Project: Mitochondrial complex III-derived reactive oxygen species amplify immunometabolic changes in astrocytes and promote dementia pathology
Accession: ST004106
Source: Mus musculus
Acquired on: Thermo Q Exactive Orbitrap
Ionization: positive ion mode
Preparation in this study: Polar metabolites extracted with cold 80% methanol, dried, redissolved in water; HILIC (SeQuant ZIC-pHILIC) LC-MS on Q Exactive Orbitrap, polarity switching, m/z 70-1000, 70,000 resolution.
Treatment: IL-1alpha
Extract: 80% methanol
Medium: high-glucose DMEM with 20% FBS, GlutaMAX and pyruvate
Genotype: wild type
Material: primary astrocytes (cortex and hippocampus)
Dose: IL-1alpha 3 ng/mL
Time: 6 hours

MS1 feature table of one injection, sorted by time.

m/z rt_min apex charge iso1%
315.079 12.12 2.3e5 - -
656.097 12.12 2.3e5 - -
639.071 12.12 2.1e5 1 25
195.016 12.12 1.9e5 - -
483.045 12.12 1.6e5 - -
194.032 12.12 1.5e5 - -
434.110 12.12 1.2e5 - -
250.092 12.12 1.2e5 - -
247.047 12.12 1.1e5 - -
343.112 12.12 1.0e5 - -
270.096 12.12 9.1e4 - -
249.999 12.12 8.3e4 - -
762.592 12.12 7.6e4 - -
207.081 12.12 7.5e4 - -
136.048 12.12 7.4e4 - -
867.129 12.12 7.4e4 - -
850.107 12.12 6.8e4 - -
123.979 12.12 6.4e4 - -
405.067 12.12 6.2e4 - -
259.190 12.12 6.1e4 - -
285.120 12.12 5.9e4 - -
427.037 12.12 5.8e4 - -
227.060 12.12 5.6e4 - -
472.138 12.12 5.1e4 - -
676.068 12.12 4.6e4 - -
172.097 12.12 4.4e4 - -
373.321 12.12 4.3e4 - -
293.049 12.12 4.2e4 - -
142.035 12.12 4.1e4 - -
255.064 12.12 3.5e4 - -
241.227 12.12 3.1e4 - -
316.065 12.15 1.5e5 - -
275.038 12.15 1.2e5 - -
535.094 12.15 8.2e4 - -
703.573 12.15 7.1e4 - -
510.026 12.15 6.5e4 - -
262.139 12.15 6.2e4 - -
358.111 12.15 5.0e4 - -
789.617 12.15 4.6e4 - -
812.612 12.15 3.3e4 - -
151.096 12.17 8.4e4 - -
304.161 12.17 6.0e4 - -
285.069 12.17 5.0e4 - -
204.122 12.17 3.7e4 - -
128.143 12.17 3.3e4 - -
122.071 12.17 3.0e4 - -
826.189 12.19 1.3e5 1 25
263.087 12.19 1.0e5 - -
491.032 12.19 8.2e4 - -
199.180 12.19 6.6e4 - -
416.117 12.19 5.6e4 - -
203.183 12.19 4.7e4 - -
164.070 12.19 3.5e4 - -
324.128 12.21 3.4e5 1 16
112.050 12.21 1.4e5 - -
314.084 12.21 1.2e5 - -
118.090 12.21 6.4e4 - -
960.141 12.21 4.5e4 - -
160.097 12.21 4.3e4 - -
759.636 12.21 3.7e4 - -
168.052 12.21 3.2e4 - -
841.103 12.23 1.6e5 1 28
271.035 12.23 1.5e5 - -
616.044 12.23 1.0e5 - -
291.154 12.23 7.0e4 - -
814.686 12.23 4.4e4 - -
150.112 12.23 4.2e4 - -
734.568 12.25 1.9e5 - -
415.121 12.25 9.0e4 - -
637.137 12.25 7.2e4 - -
219.097 12.25 5.7e4 - -
169.133 12.25 5.5e4 - -
306.118 12.25 5.0e4 - -
334.124 12.25 3.5e4 - -
422.035 12.27 4.1e5 1 11
190.107 12.27 2.9e5 - -
405.008 12.27 2.7e5 - -
749.106 12.27 1.2e5 - -
381.150 12.27 7.6e4 - -
771.086 12.27 5.1e4 - -
296.097 12.27 4.6e4 - -
82.048 12.27 4.2e4 - -
138.066 12.27 3.6e4 - -
133.105 12.27 3.1e4 - -
499.115 12.29 3.6e5 1 23
203.048 12.29 2.1e5 - -
262.038 12.29 7.3e4 - -
411.160 12.29 6.3e4 - -
153.050 12.29 5.1e4 - -
111.079 12.29 4.0e4 - -
351.040 12.29 3.8e4 - -
706.064 12.31 4.0e5 1 22
221.076 12.31 2.3e5 - -
248.087 12.31 9.2e4 - -
529.918 12.31 8.8e4 - -
241.048 12.31 7.1e4 - -
253.008 12.31 6.9e4 - -
160.060 12.31 6.1e4 - -
450.018 12.31 4.9e4 - -
645.958 12.31 4.7e4 - -
150.055 12.31 4.4e4 - -
178.108 12.31 3.8e4 - -
231.026 12.33 3.0e5 - -
127.039 12.33 1.5e5 - -
389.131 12.33 1.4e5 - -
248.052 12.33 1.1e5 - -
171.005 12.33 1.0e5 - -
140.070 12.33 8.4e4 - -
150.079 12.33 7.8e4 - -
184.048 12.33 7.2e4 - -
457.925 12.33 5.9e4 - -
156.065 12.33 5.5e4 - -
379.935 12.33 5.2e4 - -
730.010 12.33 5.1e4 - -
304.078 12.33 4.7e4 - -
481.884 12.33 4.0e4 - -
115.039 12.33 3.5e4 - -
115.050 12.33 3.1e4 - -
274.091 12.35 3.9e5 1 16
459.901 12.35 2.0e5 - -
194.032 12.35 1.8e5 - -
316.906 12.35 1.6e5 - -
349.053 12.35 1.5e5 - -
137.046 12.35 1.3e5 - -
256.927 12.35 8.1e4 - -
188.091 12.35 4.8e4 - -
202.107 12.35 4.7e4 - -
444.030 12.35 4.6e4 - -
233.041 12.35 4.6e4 - -
613.158 12.35 4.5e4 - -
385.127 12.35 3.4e4 - -
224.128 12.35 3.1e4 - -
109.076 12.35 3.0e4 - -
409.941 12.37 1.9e5 - -
170.096 12.37 1.5e5 - -
348.070 12.37 1.1e5 - -
493.853 12.37 7.5e4 - -
187.000 12.37 6.9e4 - -
205.004 12.37 5.5e4 - -
215.157 12.37 4.3e4 - -
204.007 12.37 4.3e4 - -
248.031 12.37 4.0e4 - -
185.165 12.37 3.9e4 - -
108.044 12.37 3.8e4 - -
508.002 12.37 3.3e4 - -
294.937 12.39 2.6e5 - -
399.903 12.39 2.5e5 - -
417.859 12.39 2.2e5 - -
507.917 12.39 1.8e5 - -
213.987 12.39 1.6e5 - -
341.002 12.39 1.2e5 - -
266.966 12.39 1.1e5 - -
302.980 12.39 9.8e4 - -
536.806 12.39 6.8e4 - -
435.890 12.39 4.4e4 - -
319.978 12.39 4.2e4 - -
222.957 12.39 3.6e4 - -
133.049 12.39 3.4e4 - -
498.877 12.39 3.4e4 - -
164.143 12.39 3.3e4 - -
244.033 12.41 1.7e5 - -
418.864 12.41 1.2e5 - -
588.867 12.41 1.0e5 - -
322.992 12.41 8.8e4 - -
221.017 12.41 6.3e4 - -
238.070 12.41 4.0e4 - -
334.917 12.41 3.6e4 - -
126.128 12.41 3.5e4 - -
353.920 12.43 3.8e5 - -
392.914 12.43 2.3e5 - -
311.964 12.43 1.8e5 - -
490.891 12.43 1.3e5 - -
196.037 12.43 1.1e5 - -
301.984 12.43 1.1e5 - -
512.860 12.43 7.6e4 - -
899.824 12.43 6.1e4 - -
320.934 12.43 5.9e4 - -
475.842 12.43 5.7e4 - -
435.883 12.43 4.4e4 - -
218.929 12.43 4.3e4 - -
794.702 12.43 3.8e4 - -
194.048 12.43 3.7e4 - -
81.033 12.43 3.3e4 - -
154.086 12.43 3.3e4 - -
409.955 12.43 3.2e4 - -
203.006 12.45 2.9e5 - -
653.785 12.45 2.5e5 - -
233.058 12.45 2.0e5 - -
476.826 12.45 1.5e5 - -
222.001 12.45 1.3e5 - -
605.894 12.45 1.3e5 - -
434.886 12.45 9.0e4 - -
703.870 12.45 8.2e4 - -
801.847 12.45 7.8e4 - -
259.956 12.45 7.5e4 - -
218.942 12.45 7.4e4 - -
181.037 12.45 6.4e4 - -
686.844 12.45 5.5e4 - -
172.152 12.45 4.6e4 - -
402.904 12.45 4.1e4 - -
228.232 12.45 4.1e4 - -
338.890 12.45 3.8e4 - -
175.006 12.45 3.7e4 - -
300.084 12.45 3.5e4 - -
100.021 12.47 1.4e5 - -
634.782 12.47 1.4e5 1 23
395.876 12.47 1.2e5 - -
531.863 12.47 1.0e5 - -
417.926 12.47 8.7e4 - -
456.839 12.47 7.6e4 - -
337.892 12.47 7.2e4 - -
277.967 12.47 5.3e4 - -
252.053 12.47 5.2e4 - -
422.881 12.47 4.3e4 - -
558.788 12.47 3.7e4 - -
619.802 12.47 3.4e4 - -
302.923 12.47 3.1e4 - -
192.041 12.49 1.5e5 - -
193.032 12.49 1.4e5 - -
150.039 12.49 1.4e5 - -
182.081 12.49 1.2e5 - -
88.039 12.49 1.0e5 - -
396.860 12.49 8.1e4 - -
180.086 12.49 7.1e4 - -
573.819 12.51 2.5e5 - -
418.856 12.51 1.1e5 - -
213.015 12.51 1.0e5 - -
636.758 12.51 9.8e4 - -
97.028 12.51 8.1e4 - -
439.841 12.51 6.2e4 - -
230.042 12.51 4.8e4 - -
811.728 12.51 4.2e4 - -
556.792 12.53 1.8e5 - -
658.740 12.53 1.7e5 - -
620.799 12.53 1.5e5 - -
205.118 12.53 5.5e4 - -
210.133 12.53 4.7e4 - -
205.154 12.53 4.5e4 - -
140.034 12.53 4.3e4 - -
254.042 12.53 3.2e4 - -
318.883 12.55 5.6e4 - -
136.112 12.55 3.6e4 - -
120.966 12.57 5.9e4 - -
181.014 12.57 4.3e4 - -
242.641 12.59 1.6e5 2 26
637.825 12.59 9.2e4 - -
200.031 12.59 8.0e4 - -
139.988 12.59 3.1e4 - -
156.102 12.59 3.1e4 - -
172.037 12.61 8.4e4 - -
260.052 12.63 3.0e5 1 8
514.836 12.63 1.2e5 - -
414.894 12.63 5.6e4 - -
284.052 12.63 5.1e4 - -
145.049 12.65 2.2e5 - -
190.071 12.65 1.8e5 - -
578.774 12.65 9.8e4 - -
642.781 12.65 5.4e4 - -
382.959 12.65 5.2e4 - -
263.052 12.65 5.1e4 - -
333.085 12.65 4.9e4 - -
480.936 12.65 4.6e4 - -
154.049 12.65 4.6e4 - -
539.836 12.65 4.3e4 - -
224.031 12.65 3.4e4 - -
440.845 12.65 3.4e4 - -
278.063 12.67 1.6e5 - -
109.028 12.67 6.7e4 - -
207.005 12.67 5.5e4 - -
161.992 12.67 4.4e4 - -
629.839 12.67 4.1e4 - -
202.071 12.67 3.7e4 - -
306.075 12.67 3.1e4 - -
220.081 12.69 9.0e4 - -
520.846 12.69 5.5e4 - -
478.959 12.69 3.2e4 - -
307.083 12.69 3.0e4 - -
175.144 12.71 3.0e5 1 11
993.104 12.71 6.4e4 - -
225.015 12.71 3.8e4 - -
562.154 12.73 1.4e5 1 29
993.906 12.73 1.2e5 - -
454.815 12.73 8.2e4 - -
323.078 12.73 5.3e4 - -
206.066 12.75 3.9e4 - -
306.118 12.75 3.6e4 - -
324.128 12.77 3.2e5 1 16
993.706 12.77 1.6e5 - -
262.139 12.77 5.9e4 - -
118.082 12.77 5.6e4 - -
706.982 12.77 5.4e4 - -
710.077 12.77 5.4e4 - -
828.255 12.77 3.8e4 - -
261.036 12.79 3.8e5 - -
283.018 12.79 2.5e5 - -
993.505 12.79 1.7e5 - -
313.111 12.79 1.3e5 - -
540.833 12.79 1.3e5 - -
994.106 12.79 9.9e4 - -
656.764 12.79 7.9e4 - -
554.816 12.79 7.7e4 - -
99.074 12.79 3.3e4 - -
416.871 12.81 1.2e5 - -
654.767 12.81 8.4e4 - -
367.134 12.81 7.6e4 - -
437.133 12.81 7.0e4 - -
145.097 12.81 7.0e4 - -
290.145 12.81 6.8e4 - -
460.823 12.83 2.4e5 - -
993.304 12.83 1.3e5 1 29
379.915 12.83 1.3e5 - -
308.076 12.83 5.3e4 - -
710.220 12.83 5.1e4 - -
560.949 12.83 3.1e4 - -
289.114 12.83 3.0e4 - -
306.129 12.86 5.1e4 - -
330.072 12.88 1.1e5 - -
338.901 12.88 7.8e4 - -
118.082 12.88 6.0e4 - -
219.005 12.88 5.6e4 - -
562.815 12.88 5.1e4 - -
207.081 12.88 4.4e4 - -
273.036 12.90 3.8e5 1 9
237.015 12.90 5.9e4 - -
498.808 12.90 5.3e4 - -
536.820 12.90 5.2e4 - -
676.752 12.90 4.3e4 - -
164.008 12.90 4.2e4 - -
476.798 12.90 3.8e4 - -
303.047 12.92 7.1e4 - -
265.055 12.92 6.9e4 - -
255.097 12.92 4.6e4 - -
290.063 12.92 4.3e4 - -
358.875 12.94 2.1e5 - -
313.029 12.94 1.5e5 - -
183.974 12.94 1.3e5 - -
291.047 12.94 1.2e5 - -
380.111 12.94 8.5e4 - -
158.922 12.94 5.4e4 - -
557.859 12.94 5.3e4 - -
460.866 12.94 3.6e4 - -
142.948 12.96 3.6e5 - -
436.865 12.96 3.3e5 1 14
240.924 12.96 1.7e5 - -
458.848 12.96 6.5e4 - -
380.857 12.96 5.7e4 - -
534.827 12.96 3.5e4 - -
427.094 12.98 1.4e5 - -
262.906 12.98 9.0e4 - -
292.102 12.98 7.3e4 - -
207.998 13.00 2.5e5 - -
118.082 13.00 5.1e4 - -
525.873 13.00 3.5e4 - -
503.891 13.02 5.1e4 - -
419.176 13.04 9.6e4 - -
220.009 13.04 4.3e4 - -
198.027 13.06 3.8e5 - -
943.859 13.06 5.2e4 - -
296.097 13.08 7.7e4 - -
769.888 13.08 3.5e4 - -
693.011 13.08 3.4e4 - -
567.968 13.08 3.2e4 - -
747.907 13.10 2.5e5 1 24
921.878 13.10 7.5e4 - -
845.871 13.10 6.9e4 1 51
258.045 13.10 5.9e4 - -
80.657 13.10 4.1e4 - -
224.128 13.10 3.4e4 - -
823.901 13.12 2.0e5 1 28
353.118 13.12 1.4e5 - -
296.001 13.12 8.6e4 - -
392.287 13.12 5.8e4 - -
828.255 13.12 5.0e4 - -
160.097 13.12 4.0e4 - -
210.100 13.14 8.5e4 - -
663.993 13.14 7.5e4 - -
710.219 13.14 7.0e4 - -
239.051 13.14 5.6e4 - -
710.076 13.16 9.2e4 - -
241.154 13.16 4.8e4 - -
168.052 13.16 3.5e4 - -
174.076 13.16 3.5e4 - -
605.979 13.18 9.3e4 - -
408.106 13.18 6.2e4 - -
259.113 13.18 5.7e4 - -
250.093 13.18 3.6e4 - -
183.061 13.20 3.7e5 1 11
301.152 13.20 2.1e5 1 14
760.583 13.20 2.0e5 1 47
333.057 13.20 9.2e4 - -
709.790 13.20 7.9e4 - -
351.068 13.20 7.5e4 - -
326.107 13.20 5.7e4 - -
164.067 13.20 5.3e4 - -
97.027 13.20 4.2e4 - -
690.944 13.20 4.0e4 - -
222.055 13.20 3.8e4 - -
827.919 13.20 3.5e4 - -
191.066 13.20 3.2e4 - -
588.025 13.20 3.0e4 - -
